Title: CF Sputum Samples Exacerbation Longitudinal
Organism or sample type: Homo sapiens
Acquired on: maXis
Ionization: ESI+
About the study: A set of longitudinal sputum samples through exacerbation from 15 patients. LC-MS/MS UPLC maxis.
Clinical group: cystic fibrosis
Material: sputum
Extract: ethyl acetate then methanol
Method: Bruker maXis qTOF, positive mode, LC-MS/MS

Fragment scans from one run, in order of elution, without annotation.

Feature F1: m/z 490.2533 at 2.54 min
BEGIN PEAKS
{129.104, 70}
{145.096, 46}
{202.124, 35}
{226.157, 37}
{230.115, 100}
{243.137, 69}
{244.166, 37}
{359.157, 61}
{455.266, 32}
{488.307, 32}
END PEAKS

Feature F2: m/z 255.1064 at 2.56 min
BEGIN PEAKS
{110.072, 47}
{163.073, 45}
{198.927, 100}
{201.927, 45}
{217.922, 62}
{223.160, 51}
{232.933, 47}
{234.951, 77}
{236.947, 47}
{241.056, 57}
END PEAKS

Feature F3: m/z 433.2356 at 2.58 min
BEGIN PEAKS
{155.082, 42}
{166.052, 67}
{173.093, 53}
{201.088, 48}
{203.105, 40}
{229.158, 41}
{243.137, 100}
{244.162, 57}
{265.121, 87}
{302.139, 66}
END PEAKS

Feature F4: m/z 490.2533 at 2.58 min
BEGIN PEAKS
{110.072, 47}
{119.080, 69}
{129.102, 84}
{132.102, 66}
{136.064, 78}
{197.129, 53}
{230.113, 100}
{243.134, 83}
{255.136, 55}
{359.156, 59}
END PEAKS

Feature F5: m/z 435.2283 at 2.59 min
BEGIN PEAKS
{143.119, 32}
{166.056, 48}
{173.093, 43}
{187.154, 20}
{201.091, 28}
{201.125, 37}
{203.101, 24}
{231.096, 25}
{233.152, 45}
{265.122, 100}
END PEAKS

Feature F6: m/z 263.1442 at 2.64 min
BEGIN PEAKS
{110.072, 63}
{129.105, 100}
{149.071, 52}
{159.094, 46}
{166.063, 42}
{167.016, 43}
{175.044, 65}
{185.066, 45}
{198.933, 64}
{234.953, 53}
END PEAKS

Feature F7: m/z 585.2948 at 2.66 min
BEGIN PEAKS
{110.072, 56}
{127.085, 67}
{155.082, 76}
{182.132, 39}
{200.144, 37}
{234.146, 54}
{252.135, 100}
{323.212, 55}
{348.165, 39}
{431.212, 42}
END PEAKS

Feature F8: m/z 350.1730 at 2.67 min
BEGIN PEAKS
{103.053, 9}
{110.073, 23}
{111.076, 10}
{112.091, 10}
{120.081, 100}
{129.103, 17}
{155.086, 9}
{177.080, 12}
{203.104, 70}
{271.098, 11}
END PEAKS

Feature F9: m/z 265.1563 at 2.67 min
BEGIN PEAKS
{103.054, 19}
{110.072, 18}
{120.081, 100}
{121.085, 19}
{129.102, 28}
{130.086, 16}
{131.049, 15}
{146.063, 16}
{181.102, 15}
{257.088, 18}
END PEAKS

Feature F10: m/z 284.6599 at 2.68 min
BEGIN PEAKS
{110.070, 42}
{118.086, 47}
{120.081, 76}
{124.087, 37}
{129.103, 51}
{208.111, 42}
{235.119, 89}
{255.104, 33}
{263.115, 100}
{281.126, 76}
END PEAKS

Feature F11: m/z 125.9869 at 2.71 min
BEGIN PEAKS
{75.664, 5}
{97.029, 38}
{111.161, 14}
{111.649, 16}
{116.928, 100}
{120.942, 50}
END PEAKS

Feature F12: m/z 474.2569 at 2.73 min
BEGIN PEAKS
{102.055, 59}
{129.102, 46}
{130.086, 71}
{198.074, 75}
{201.120, 53}
{215.103, 67}
{215.142, 96}
{229.160, 74}
{243.139, 100}
{280.137, 53}
END PEAKS

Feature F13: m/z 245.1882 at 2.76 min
BEGIN PEAKS
{103.055, 100}
{105.060, 23}
{110.096, 25}
{120.082, 99}
{128.002, 35}
{129.103, 57}
{130.087, 47}
{143.040, 23}
{154.065, 35}
{166.083, 29}
END PEAKS

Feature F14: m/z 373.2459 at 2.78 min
BEGIN PEAKS
{103.052, 11}
{110.070, 18}
{112.091, 10}
{129.063, 10}
{129.102, 100}
{147.042, 10}
{169.137, 14}
{215.139, 60}
{216.144, 17}
{243.130, 14}
END PEAKS

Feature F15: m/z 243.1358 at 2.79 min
BEGIN PEAKS
{116.929, 49}
{120.081, 63}
{121.991, 100}
{129.102, 59}
{130.066, 69}
{130.102, 43}
{171.049, 42}
{183.998, 49}
{190.924, 46}
{205.064, 46}
END PEAKS

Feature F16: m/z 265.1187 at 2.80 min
BEGIN PEAKS
{103.055, 32}
{110.071, 21}
{116.070, 24}
{120.081, 100}
{121.086, 20}
{121.991, 19}
{127.083, 18}
{140.004, 25}
{151.017, 20}
{162.068, 23}
END PEAKS

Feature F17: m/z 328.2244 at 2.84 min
BEGIN PEAKS
{103.055, 12}
{110.072, 18}
{119.053, 13}
{120.081, 100}
{129.104, 15}
{136.077, 21}
{147.112, 13}
{165.055, 12}
{215.142, 29}
{229.157, 49}
END PEAKS

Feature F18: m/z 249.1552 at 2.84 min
BEGIN PEAKS
{110.072, 39}
{120.081, 72}
{129.103, 100}
{167.013, 27}
{167.067, 28}
{167.096, 43}
{195.089, 35}
{200.020, 30}
{200.951, 44}
{235.101, 28}
END PEAKS

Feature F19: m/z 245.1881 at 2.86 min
BEGIN PEAKS
{103.056, 60}
{107.048, 100}
{110.070, 72}
{120.082, 98}
{129.101, 87}
{140.004, 70}
{151.046, 88}
{152.001, 65}
{174.019, 65}
{242.043, 75}
END PEAKS

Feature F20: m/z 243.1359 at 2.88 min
BEGIN PEAKS
{91.055, 34}
{97.991, 34}
{103.055, 31}
{107.048, 43}
{119.048, 40}
{130.053, 31}
{131.973, 40}
{132.105, 100}
{165.064, 28}
{220.113, 32}
END PEAKS

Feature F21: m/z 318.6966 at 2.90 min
BEGIN PEAKS
{104.053, 33}
{110.072, 59}
{120.082, 32}
{127.087, 48}
{129.102, 100}
{130.053, 34}
{132.104, 33}
{166.090, 31}
{217.101, 31}
{269.165, 37}
END PEAKS

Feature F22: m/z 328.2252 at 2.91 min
BEGIN PEAKS
{107.050, 12}
{110.071, 21}
{118.083, 10}
{120.081, 13}
{129.102, 26}
{157.108, 10}
{169.135, 11}
{215.141, 100}
{216.140, 10}
{274.038, 8}
END PEAKS

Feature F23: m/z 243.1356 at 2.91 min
BEGIN PEAKS
{110.069, 100}
{119.093, 37}
{132.103, 40}
{136.111, 38}
{161.969, 36}
{166.063, 42}
{179.003, 35}
{183.038, 35}
{197.064, 36}
{239.107, 40}
END PEAKS

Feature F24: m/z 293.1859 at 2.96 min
BEGIN PEAKS
{110.073, 33}
{120.083, 77}
{129.104, 84}
{130.085, 46}
{147.114, 94}
{201.121, 94}
{202.130, 38}
{227.142, 33}
{244.166, 100}
{249.085, 38}
END PEAKS

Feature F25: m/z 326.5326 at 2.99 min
BEGIN PEAKS
{110.072, 45}
{119.054, 26}
{120.080, 57}
{129.103, 60}
{136.076, 100}
{156.077, 44}
{229.156, 30}
{284.125, 40}
{285.127, 34}
{316.127, 27}
END PEAKS

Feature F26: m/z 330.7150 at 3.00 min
BEGIN PEAKS
{120.080, 56}
{129.104, 76}
{136.075, 44}
{137.077, 39}
{185.162, 38}
{226.156, 37}
{234.181, 100}
{263.141, 37}
{268.175, 69}
{285.208, 66}
END PEAKS

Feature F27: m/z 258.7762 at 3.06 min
BEGIN PEAKS
{120.080, 100}
{125.100, 31}
{177.089, 39}
{185.082, 30}
{200.927, 34}
{204.068, 34}
{234.947, 31}
{236.947, 70}
{252.951, 42}
{254.956, 46}
END PEAKS

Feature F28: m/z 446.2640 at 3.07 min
BEGIN PEAKS
{110.070, 38}
{115.086, 53}
{120.080, 52}
{129.103, 100}
{136.074, 39}
{155.119, 49}
{173.129, 79}
{201.125, 33}
{202.084, 39}
{226.155, 33}
END PEAKS

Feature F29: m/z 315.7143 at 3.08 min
BEGIN PEAKS
{115.090, 45}
{120.081, 100}
{129.103, 92}
{131.108, 39}
{136.076, 35}
{169.072, 39}
{187.104, 39}
{224.174, 36}
{297.192, 43}
{307.154, 35}
END PEAKS

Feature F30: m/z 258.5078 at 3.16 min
BEGIN PEAKS
{103.055, 21}
{120.081, 100}
{121.086, 18}
{129.103, 37}
{157.110, 48}
{224.181, 17}
{236.948, 26}
{242.192, 33}
{253.167, 38}
{256.190, 17}
END PEAKS

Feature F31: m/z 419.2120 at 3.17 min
BEGIN PEAKS
{120.082, 100}
{129.101, 72}
{143.121, 41}
{166.086, 87}
{171.111, 54}
{173.128, 47}
{187.109, 45}
{187.143, 56}
{219.135, 54}
{301.129, 43}
END PEAKS

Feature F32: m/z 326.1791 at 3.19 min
BEGIN PEAKS
{120.081, 35}
{129.068, 22}
{129.104, 22}
{171.076, 50}
{189.087, 23}
{201.124, 41}
{229.121, 32}
{253.166, 34}
{288.205, 100}
{305.162, 24}
END PEAKS

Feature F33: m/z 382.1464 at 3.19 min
BEGIN PEAKS
{106.068, 70}
{110.071, 83}
{120.082, 100}
{129.102, 61}
{160.040, 70}
{173.071, 52}
{178.086, 73}
{215.138, 57}
{216.066, 50}
{231.125, 88}
END PEAKS

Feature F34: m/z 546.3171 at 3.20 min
BEGIN PEAKS
{132.102, 31}
{136.074, 31}
{145.098, 43}
{173.093, 95}
{185.095, 24}
{197.128, 36}
{215.140, 39}
{243.137, 36}
{302.136, 100}
{303.139, 28}
END PEAKS

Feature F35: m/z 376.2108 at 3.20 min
BEGIN PEAKS
{120.081, 58}
{129.102, 90}
{132.102, 26}
{136.072, 23}
{157.059, 25}
{199.072, 24}
{217.082, 29}
{229.155, 100}
{270.161, 23}
{312.919, 33}
END PEAKS

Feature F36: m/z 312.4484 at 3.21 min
BEGIN PEAKS
{110.072, 62}
{129.103, 59}
{140.082, 25}
{155.084, 25}
{156.078, 100}
{157.111, 34}
{183.150, 31}
{225.173, 30}
{242.199, 64}
{270.196, 50}
END PEAKS

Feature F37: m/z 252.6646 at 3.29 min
BEGIN PEAKS
{120.081, 94}
{129.104, 100}
{166.081, 34}
{189.042, 20}
{195.152, 23}
{198.926, 25}
{209.113, 25}
{216.943, 27}
{224.175, 25}
{234.945, 46}
END PEAKS

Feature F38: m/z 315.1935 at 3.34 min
BEGIN PEAKS
{115.088, 35}
{120.082, 100}
{155.089, 36}
{159.091, 43}
{185.107, 42}
{200.073, 36}
{240.072, 51}
{254.166, 53}
{276.909, 45}
{296.916, 62}
END PEAKS

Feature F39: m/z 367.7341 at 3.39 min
BEGIN PEAKS
{110.072, 19}
{120.083, 11}
{132.103, 15}
{157.135, 95}
{166.063, 30}
{207.127, 23}
{235.121, 100}
{236.124, 14}
{306.158, 25}
{322.188, 14}
END PEAKS

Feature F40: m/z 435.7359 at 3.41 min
BEGIN PEAKS
{120.083, 36}
{126.057, 34}
{129.105, 58}
{132.104, 100}
{136.077, 44}
{166.086, 47}
{213.084, 58}
{215.139, 52}
{287.137, 88}
{398.168, 83}
END PEAKS

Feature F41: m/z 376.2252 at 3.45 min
BEGIN PEAKS
{120.082, 70}
{136.075, 15}
{161.001, 14}
{166.090, 27}
{217.135, 23}
{219.075, 16}
{224.033, 15}
{244.131, 15}
{263.140, 100}
{372.130, 15}
END PEAKS

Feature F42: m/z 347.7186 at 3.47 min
BEGIN PEAKS
{110.074, 35}
{120.080, 57}
{132.103, 57}
{176.110, 26}
{203.138, 24}
{223.157, 100}
{242.149, 22}
{251.149, 78}
{302.170, 28}
{344.168, 30}
END PEAKS

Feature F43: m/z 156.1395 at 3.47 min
BEGIN PEAKS
{88.953, 41}
{97.931, 42}
{97.958, 40}
{106.967, 43}
{111.962, 46}
{115.972, 45}
{133.976, 52}
{136.946, 39}
{142.984, 100}
{152.955, 51}
END PEAKS

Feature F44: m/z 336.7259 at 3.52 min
BEGIN PEAKS
{120.082, 37}
{132.102, 59}
{144.079, 35}
{197.103, 32}
{233.892, 38}
{271.180, 31}
{276.907, 42}
{282.192, 38}
{299.221, 39}
{327.215, 100}
END PEAKS

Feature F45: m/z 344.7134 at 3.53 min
BEGIN PEAKS
{120.080, 100}
{143.120, 28}
{159.000, 21}
{215.140, 43}
{229.114, 21}
{229.151, 26}
{242.164, 25}
{252.868, 22}
{305.026, 23}
{318.076, 25}
END PEAKS

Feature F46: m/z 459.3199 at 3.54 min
BEGIN PEAKS
{110.073, 48}
{129.102, 42}
{132.101, 76}
{198.142, 40}
{199.182, 100}
{215.142, 75}
{227.178, 68}
{233.151, 70}
{243.136, 44}
{328.221, 62}
END PEAKS

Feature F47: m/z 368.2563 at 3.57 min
BEGIN PEAKS
{115.077, 43}
{116.107, 85}
{120.081, 100}
{144.102, 79}
{156.107, 41}
{158.118, 89}
{159.092, 53}
{186.148, 51}
{278.976, 42}
{330.128, 42}
END PEAKS

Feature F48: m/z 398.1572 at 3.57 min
BEGIN PEAKS
{120.079, 100}
{121.088, 43}
{132.105, 65}
{141.104, 38}
{157.137, 56}
{166.087, 46}
{353.181, 39}
{356.235, 44}
{359.884, 45}
{391.215, 38}
END PEAKS

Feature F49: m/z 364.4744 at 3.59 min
BEGIN PEAKS
{104.050, 90}
{120.082, 100}
{212.111, 85}
{218.068, 65}
{235.103, 81}
{241.075, 77}
{246.140, 66}
{285.159, 64}
{309.674, 69}
{337.662, 77}
END PEAKS

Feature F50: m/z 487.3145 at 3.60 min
BEGIN PEAKS
{103.054, 22}
{132.103, 21}
{136.078, 51}
{166.086, 22}
{197.129, 35}
{199.182, 59}
{214.163, 25}
{215.139, 33}
{227.180, 36}
{243.135, 100}
END PEAKS

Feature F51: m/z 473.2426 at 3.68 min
BEGIN PEAKS
{120.081, 21}
{132.103, 6}
{136.075, 6}
{169.135, 12}
{201.125, 7}
{215.141, 100}
{216.146, 12}
{231.112, 28}
{245.125, 7}
{275.120, 6}
END PEAKS

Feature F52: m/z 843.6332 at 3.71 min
BEGIN PEAKS
{229.161, 43}
{382.685, 38}
{431.970, 38}
{433.357, 41}
{572.737, 35}
{654.248, 41}
{655.247, 44}
{691.366, 47}
{697.271, 36}
{843.636, 100}
END PEAKS

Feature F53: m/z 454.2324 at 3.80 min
BEGIN PEAKS
{114.056, 34}
{120.082, 40}
{132.103, 100}
{133.102, 31}
{202.083, 31}
{229.155, 58}
{230.077, 57}
{277.121, 33}
{343.164, 98}
{413.277, 29}
END PEAKS

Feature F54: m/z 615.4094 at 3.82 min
BEGIN PEAKS
{129.105, 52}
{225.123, 81}
{226.132, 41}
{242.189, 43}
{243.134, 95}
{260.200, 100}
{261.202, 60}
{373.283, 29}
{502.330, 36}
{615.408, 45}
END PEAKS

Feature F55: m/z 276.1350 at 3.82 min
BEGIN PEAKS
{152.950, 58}
{172.022, 58}
{198.935, 69}
{204.983, 57}
{212.022, 60}
{214.918, 92}
{222.994, 83}
{234.956, 100}
{240.106, 67}
{242.920, 58}
END PEAKS

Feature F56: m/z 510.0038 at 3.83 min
BEGIN PEAKS
{132.104, 68}
{136.076, 49}
{143.121, 45}
{218.148, 33}
{229.149, 100}
{263.105, 35}
{279.177, 42}
{284.198, 42}
{388.895, 45}
{452.002, 33}
END PEAKS

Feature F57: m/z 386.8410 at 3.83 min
BEGIN PEAKS
{100.099, 76}
{120.082, 100}
{136.071, 91}
{201.122, 89}
{293.074, 72}
{331.391, 83}
{333.688, 73}
{338.655, 72}
{345.682, 76}
{356.661, 72}
END PEAKS

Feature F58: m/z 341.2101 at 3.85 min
BEGIN PEAKS
{110.072, 46}
{130.067, 32}
{132.085, 35}
{159.093, 100}
{223.156, 68}
{251.154, 39}
{253.097, 24}
{270.885, 28}
{270.931, 25}
{284.897, 25}
END PEAKS

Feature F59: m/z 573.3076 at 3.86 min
BEGIN PEAKS
{201.124, 100}
{229.153, 59}
{245.122, 54}
{380.157, 63}
{494.821, 50}
{507.021, 52}
{513.089, 53}
{517.566, 65}
{569.766, 61}
{570.259, 81}
END PEAKS

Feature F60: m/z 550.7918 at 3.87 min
BEGIN PEAKS
{189.124, 100}
{229.157, 73}
{297.158, 54}
{298.164, 43}
{299.153, 45}
{325.150, 92}
{453.242, 50}
{460.216, 45}
{502.244, 45}
{519.013, 67}
END PEAKS

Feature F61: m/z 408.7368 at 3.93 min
BEGIN PEAKS
{178.085, 58}
{203.146, 67}
{249.129, 54}
{272.173, 100}
{278.122, 47}
{288.081, 47}
{299.191, 80}
{333.095, 98}
{370.892, 47}
{376.072, 49}
END PEAKS

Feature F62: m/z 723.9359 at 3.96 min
BEGIN PEAKS
{229.155, 100}
{316.152, 31}
{401.233, 31}
{429.235, 28}
{430.240, 29}
{509.807, 40}
{510.331, 37}
{644.018, 29}
{645.035, 51}
{723.938, 37}
END PEAKS

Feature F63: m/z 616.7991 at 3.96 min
BEGIN PEAKS
{120.082, 40}
{199.181, 100}
{227.177, 60}
{254.060, 19}
{302.154, 25}
{318.179, 28}
{407.894, 21}
{497.756, 19}
{512.539, 20}
{607.787, 25}
END PEAKS

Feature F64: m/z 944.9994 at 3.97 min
BEGIN PEAKS
{245.124, 82}
{483.439, 79}
{573.576, 82}
{627.856, 85}
{649.761, 80}
{764.178, 93}
{856.035, 80}
{857.946, 76}
{875.617, 96}
{945.006, 100}
END PEAKS

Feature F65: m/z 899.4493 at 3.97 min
BEGIN PEAKS
{217.122, 83}
{336.194, 55}
{440.696, 70}
{443.189, 63}
{506.313, 57}
{551.715, 62}
{652.671, 59}
{732.101, 57}
{838.160, 71}
{899.454, 100}
END PEAKS

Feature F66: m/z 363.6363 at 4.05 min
BEGIN PEAKS
{120.081, 51}
{129.065, 52}
{130.066, 79}
{170.061, 100}
{296.055, 56}
{300.055, 50}
{303.121, 52}
{320.905, 67}
{324.095, 62}
{339.189, 49}
END PEAKS

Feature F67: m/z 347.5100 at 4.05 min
BEGIN PEAKS
{159.110, 100}
{175.005, 45}
{271.127, 52}
{283.089, 46}
{291.900, 45}
{298.135, 42}
{299.673, 45}
{320.904, 70}
{324.135, 43}
{334.169, 49}
END PEAKS

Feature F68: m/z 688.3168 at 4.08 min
BEGIN PEAKS
{110.073, 38}
{120.080, 39}
{159.092, 100}
{201.126, 42}
{240.101, 38}
{290.133, 48}
{302.157, 41}
{318.179, 38}
{371.143, 51}
{557.220, 44}
END PEAKS

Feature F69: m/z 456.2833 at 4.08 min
BEGIN PEAKS
{120.081, 91}
{179.141, 69}
{229.153, 72}
{243.131, 64}
{327.911, 61}
{330.840, 70}
{368.679, 63}
{378.678, 63}
{413.268, 100}
{414.266, 88}
END PEAKS

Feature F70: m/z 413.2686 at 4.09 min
BEGIN PEAKS
{206.966, 36}
{253.876, 36}
{306.906, 33}
{310.816, 33}
{334.859, 41}
{352.871, 55}
{354.876, 37}
{355.869, 34}
{370.890, 100}
{372.887, 35}
END PEAKS

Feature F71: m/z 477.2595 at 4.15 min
BEGIN PEAKS
{285.687, 75}
{305.854, 54}
{349.188, 53}
{371.888, 53}
{382.681, 100}
{393.991, 68}
{397.705, 80}
{427.677, 72}
{431.949, 59}
{466.825, 63}
END PEAKS

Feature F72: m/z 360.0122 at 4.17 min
BEGIN PEAKS
{271.134, 31}
{282.280, 31}
{299.914, 35}
{300.055, 34}
{300.903, 62}
{302.892, 100}
{320.897, 40}
{329.889, 32}
{339.919, 34}
{342.202, 38}
END PEAKS

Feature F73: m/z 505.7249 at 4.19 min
BEGIN PEAKS
{158.046, 27}
{369.687, 31}
{388.895, 27}
{427.204, 51}
{427.700, 22}
{434.190, 29}
{447.185, 43}
{456.195, 32}
{496.715, 23}
{505.723, 100}
END PEAKS

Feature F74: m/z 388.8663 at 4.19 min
BEGIN PEAKS
{149.025, 77}
{205.121, 79}
{242.124, 64}
{338.898, 55}
{346.869, 63}
{347.917, 56}
{350.084, 58}
{355.178, 73}
{359.886, 100}
{384.189, 60}
END PEAKS

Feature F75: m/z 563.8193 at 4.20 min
BEGIN PEAKS
{159.091, 40}
{189.127, 63}
{249.176, 40}
{302.172, 100}
{387.927, 43}
{442.997, 41}
{495.498, 41}
{499.698, 43}
{507.496, 49}
{509.713, 41}
END PEAKS

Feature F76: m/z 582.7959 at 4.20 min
BEGIN PEAKS
{187.124, 73}
{208.061, 76}
{225.137, 88}
{372.238, 85}
{488.348, 78}
{497.183, 82}
{524.840, 77}
{550.682, 77}
{559.808, 76}
{582.803, 100}
END PEAKS

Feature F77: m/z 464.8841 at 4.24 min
BEGIN PEAKS
{120.080, 81}
{317.153, 40}
{322.130, 100}
{322.678, 36}
{358.129, 90}
{366.359, 39}
{388.902, 81}
{391.845, 39}
{434.348, 38}
{455.240, 40}
END PEAKS

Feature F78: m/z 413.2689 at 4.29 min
BEGIN PEAKS
{257.874, 42}
{296.872, 42}
{316.853, 100}
{332.860, 50}
{334.862, 98}
{362.060, 42}
{368.880, 56}
{370.889, 79}
{388.892, 60}
{403.661, 45}
END PEAKS

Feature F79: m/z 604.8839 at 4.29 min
BEGIN PEAKS
{129.103, 29}
{136.074, 29}
{187.102, 27}
{229.157, 100}
{261.161, 31}
{263.145, 40}
{326.238, 29}
{340.261, 36}
{420.233, 29}
{520.476, 28}
END PEAKS

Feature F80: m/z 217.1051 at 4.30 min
BEGIN PEAKS
{125.098, 56}
{126.957, 60}
{136.939, 49}
{166.029, 60}
{170.970, 59}
{174.972, 58}
{176.985, 49}
{182.935, 59}
{192.962, 59}
{199.997, 100}
END PEAKS

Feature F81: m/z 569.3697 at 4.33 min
BEGIN PEAKS
{215.140, 34}
{229.121, 13}
{229.155, 100}
{230.159, 16}
{233.161, 16}
{242.156, 17}
{261.163, 36}
{328.232, 15}
{342.204, 22}
{496.850, 15}
END PEAKS

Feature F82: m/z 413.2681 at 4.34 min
BEGIN PEAKS
{272.144, 47}
{272.889, 42}
{274.890, 51}
{287.092, 42}
{292.908, 47}
{316.853, 65}
{329.897, 42}
{331.902, 47}
{352.872, 50}
{370.885, 100}
END PEAKS

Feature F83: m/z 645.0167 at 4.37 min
BEGIN PEAKS
{114.091, 83}
{181.166, 82}
{184.114, 75}
{288.114, 81}
{396.143, 96}
{413.177, 77}
{463.828, 96}
{482.813, 82}
{510.922, 100}
{519.732, 77}
END PEAKS

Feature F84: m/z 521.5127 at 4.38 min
BEGIN PEAKS
{95.009, 43}
{358.863, 29}
{386.474, 34}
{386.991, 33}
{422.456, 29}
{433.473, 46}
{442.490, 86}
{451.494, 54}
{452.009, 30}
{498.496, 100}
END PEAKS

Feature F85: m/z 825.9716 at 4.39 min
BEGIN PEAKS
{158.964, 22}
{557.325, 18}
{567.306, 19}
{582.302, 21}
{618.264, 18}
{624.708, 20}
{629.408, 19}
{678.676, 25}
{714.370, 21}
{825.979, 100}
END PEAKS

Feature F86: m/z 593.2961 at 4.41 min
BEGIN PEAKS
{132.103, 57}
{136.078, 70}
{185.165, 98}
{201.124, 100}
{229.117, 75}
{315.225, 46}
{342.207, 66}
{354.241, 59}
{356.165, 41}
{441.277, 61}
END PEAKS

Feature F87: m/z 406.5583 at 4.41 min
BEGIN PEAKS
{183.112, 36}
{201.125, 69}
{292.911, 44}
{299.903, 33}
{344.185, 33}
{350.114, 33}
{354.884, 33}
{358.191, 41}
{366.193, 37}
{389.197, 100}
END PEAKS

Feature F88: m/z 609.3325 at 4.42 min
BEGIN PEAKS
{132.080, 25}
{147.127, 25}
{201.125, 36}
{446.346, 26}
{455.839, 24}
{536.650, 25}
{564.300, 29}
{574.248, 24}
{606.880, 24}
{609.339, 100}
END PEAKS

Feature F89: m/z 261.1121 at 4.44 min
BEGIN PEAKS
{98.987, 29}
{106.965, 30}
{118.961, 26}
{137.961, 30}
{199.919, 43}
{200.928, 100}
{202.929, 42}
{218.941, 46}
{236.944, 59}
{254.968, 29}
END PEAKS

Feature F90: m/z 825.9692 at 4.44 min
BEGIN PEAKS
{154.168, 26}
{197.136, 25}
{240.180, 23}
{511.264, 26}
{592.770, 23}
{608.716, 22}
{626.187, 25}
{651.426, 28}
{727.687, 26}
{825.974, 100}
END PEAKS

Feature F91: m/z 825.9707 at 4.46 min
BEGIN PEAKS
{127.108, 41}
{157.103, 35}
{166.088, 33}
{233.153, 37}
{292.172, 37}
{496.744, 36}
{571.323, 35}
{648.347, 40}
{785.461, 41}
{825.972, 100}
END PEAKS

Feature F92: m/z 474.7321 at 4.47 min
BEGIN PEAKS
{331.677, 20}
{346.657, 46}
{388.727, 21}
{409.187, 37}
{418.188, 100}
{418.696, 28}
{452.236, 29}
{458.503, 20}
{465.720, 34}
{474.730, 84}
END PEAKS

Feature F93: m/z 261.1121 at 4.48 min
BEGIN PEAKS
{166.928, 27}
{167.935, 29}
{170.963, 27}
{200.927, 62}
{214.929, 27}
{218.938, 85}
{223.950, 27}
{235.935, 30}
{236.946, 100}
{254.951, 39}
END PEAKS

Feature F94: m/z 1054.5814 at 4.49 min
BEGIN PEAKS
{129.056, 100}
{134.999, 50}
{237.133, 57}
{518.297, 57}
{789.716, 58}
{904.083, 58}
{921.163, 53}
{923.477, 53}
{949.207, 56}
{1054.571, 94}
END PEAKS

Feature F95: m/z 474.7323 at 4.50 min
BEGIN PEAKS
{129.090, 22}
{370.654, 24}
{393.000, 23}
{413.264, 47}
{416.861, 21}
{418.196, 84}
{431.821, 22}
{436.374, 23}
{451.718, 22}
{474.729, 100}
END PEAKS

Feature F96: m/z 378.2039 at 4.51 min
BEGIN PEAKS
{267.073, 41}
{288.895, 54}
{309.667, 42}
{311.192, 47}
{312.919, 67}
{325.914, 41}
{330.919, 100}
{340.889, 42}
{353.192, 42}
{353.668, 51}
END PEAKS

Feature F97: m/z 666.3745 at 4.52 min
BEGIN PEAKS
{116.074, 60}
{218.112, 64}
{246.095, 100}
{351.199, 54}
{419.691, 62}
{442.285, 61}
{458.264, 56}
{489.791, 66}
{597.820, 84}
{622.042, 82}
END PEAKS

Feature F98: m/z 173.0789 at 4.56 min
BEGIN PEAKS
{90.980, 50}
{97.956, 47}
{105.045, 39}
{116.932, 100}
{120.946, 39}
{133.981, 42}
{134.941, 64}
{138.954, 83}
{153.953, 46}
{156.967, 47}
END PEAKS

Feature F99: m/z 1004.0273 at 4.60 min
BEGIN PEAKS
{349.258, 38}
{572.613, 44}
{643.279, 48}
{754.137, 40}
{766.209, 43}
{798.848, 42}
{883.213, 44}
{904.107, 44}
{943.998, 100}
{944.986, 49}
END PEAKS

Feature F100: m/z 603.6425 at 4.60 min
BEGIN PEAKS
{187.145, 80}
{188.143, 100}
{215.138, 78}
{272.121, 58}
{415.161, 50}
{461.016, 51}
{490.003, 46}
{542.498, 50}
{566.799, 49}
{570.947, 57}
END PEAKS

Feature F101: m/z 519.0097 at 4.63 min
BEGIN PEAKS
{386.975, 34}
{395.985, 35}
{404.496, 50}
{431.354, 34}
{442.483, 38}
{451.490, 59}
{480.483, 63}
{489.491, 39}
{498.492, 79}
{507.497, 100}
END PEAKS

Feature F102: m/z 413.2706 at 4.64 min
BEGIN PEAKS
{271.964, 62}
{290.891, 59}
{302.889, 100}
{310.920, 82}
{334.857, 60}
{350.884, 75}
{352.872, 74}
{352.909, 59}
{368.884, 98}
{370.886, 62}
END PEAKS

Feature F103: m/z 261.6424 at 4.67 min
BEGIN PEAKS
{169.927, 40}
{181.947, 41}
{200.927, 43}
{205.960, 41}
{208.038, 50}
{218.937, 97}
{234.955, 68}
{236.949, 100}
{244.936, 94}
{251.951, 41}
END PEAKS

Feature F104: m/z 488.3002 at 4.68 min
BEGIN PEAKS
{287.922, 9}
{292.901, 10}
{322.842, 9}
{332.900, 9}
{346.341, 9}
{356.857, 9}
{359.912, 11}
{365.895, 9}
{413.273, 12}
{488.299, 100}
END PEAKS

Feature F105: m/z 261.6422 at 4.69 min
BEGIN PEAKS
{143.996, 32}
{180.950, 35}
{200.928, 72}
{201.932, 36}
{211.906, 25}
{218.935, 40}
{219.956, 24}
{226.931, 26}
{236.947, 100}
{237.950, 23}
END PEAKS

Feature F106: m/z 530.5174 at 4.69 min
BEGIN PEAKS
{157.021, 55}
{218.086, 58}
{381.825, 55}
{398.444, 54}
{449.020, 100}
{469.404, 55}
{476.267, 55}
{494.900, 69}
{508.016, 50}
{510.500, 50}
END PEAKS

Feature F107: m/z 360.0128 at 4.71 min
BEGIN PEAKS
{203.923, 55}
{261.913, 52}
{264.891, 55}
{281.902, 53}
{302.891, 72}
{314.893, 54}
{320.902, 100}
{336.231, 55}
{336.921, 60}
{338.882, 56}
END PEAKS

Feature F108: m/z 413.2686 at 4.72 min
BEGIN PEAKS
{212.988, 37}
{255.957, 39}
{256.881, 69}
{314.860, 39}
{334.861, 54}
{351.870, 42}
{352.872, 61}
{354.867, 49}
{368.887, 38}
{370.882, 100}
END PEAKS

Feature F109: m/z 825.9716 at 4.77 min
BEGIN PEAKS
{131.128, 27}
{134.998, 23}
{159.075, 21}
{185.133, 21}
{230.161, 21}
{285.126, 22}
{353.957, 20}
{416.761, 27}
{540.262, 22}
{825.966, 100}
END PEAKS

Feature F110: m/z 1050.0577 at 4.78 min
BEGIN PEAKS
{126.033, 14}
{129.054, 100}
{463.931, 13}
{472.263, 15}
{835.535, 16}
{877.273, 14}
{887.701, 15}
{892.523, 15}
{932.596, 12}
{1006.581, 16}
END PEAKS

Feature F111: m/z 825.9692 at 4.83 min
BEGIN PEAKS
{207.136, 30}
{229.168, 31}
{366.893, 30}
{627.352, 30}
{647.257, 37}
{650.857, 28}
{654.727, 28}
{673.735, 26}
{737.755, 26}
{825.969, 100}
END PEAKS

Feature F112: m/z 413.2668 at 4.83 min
BEGIN PEAKS
{290.908, 33}
{309.908, 35}
{315.847, 33}
{329.896, 34}
{331.221, 43}
{334.861, 96}
{336.863, 43}
{341.856, 41}
{352.871, 34}
{370.883, 100}
END PEAKS

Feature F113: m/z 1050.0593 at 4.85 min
BEGIN PEAKS
{129.053, 100}
{441.235, 18}
{449.273, 19}
{603.796, 18}
{624.912, 22}
{872.599, 18}
{882.651, 18}
{912.065, 19}
{916.108, 20}
{985.746, 23}
END PEAKS

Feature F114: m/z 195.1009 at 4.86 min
BEGIN PEAKS
{95.047, 46}
{111.935, 49}
{136.948, 51}
{136.977, 43}
{141.996, 48}
{152.955, 59}
{163.043, 43}
{165.924, 46}
{174.973, 100}
{179.968, 50}
END PEAKS

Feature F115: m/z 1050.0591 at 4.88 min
BEGIN PEAKS
{129.052, 100}
{130.057, 26}
{171.112, 19}
{326.177, 18}
{406.208, 16}
{476.215, 16}
{785.689, 20}
{824.109, 19}
{840.109, 19}
{1046.225, 17}
END PEAKS

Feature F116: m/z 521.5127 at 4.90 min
BEGIN PEAKS
{250.188, 41}
{395.486, 89}
{402.163, 35}
{428.808, 36}
{442.487, 45}
{451.489, 60}
{480.481, 96}
{498.497, 46}
{507.502, 100}
{507.998, 70}
END PEAKS

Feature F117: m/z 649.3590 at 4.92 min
BEGIN PEAKS
{104.054, 30}
{203.108, 30}
{217.139, 97}
{245.134, 100}
{428.334, 31}
{515.291, 34}
{519.297, 34}
{524.356, 36}
{545.283, 54}
{627.293, 35}
END PEAKS

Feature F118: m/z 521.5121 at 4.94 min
BEGIN PEAKS
{421.814, 34}
{430.346, 34}
{442.489, 87}
{445.215, 35}
{451.491, 39}
{480.486, 33}
{481.970, 36}
{489.487, 73}
{498.496, 100}
{507.498, 97}
END PEAKS
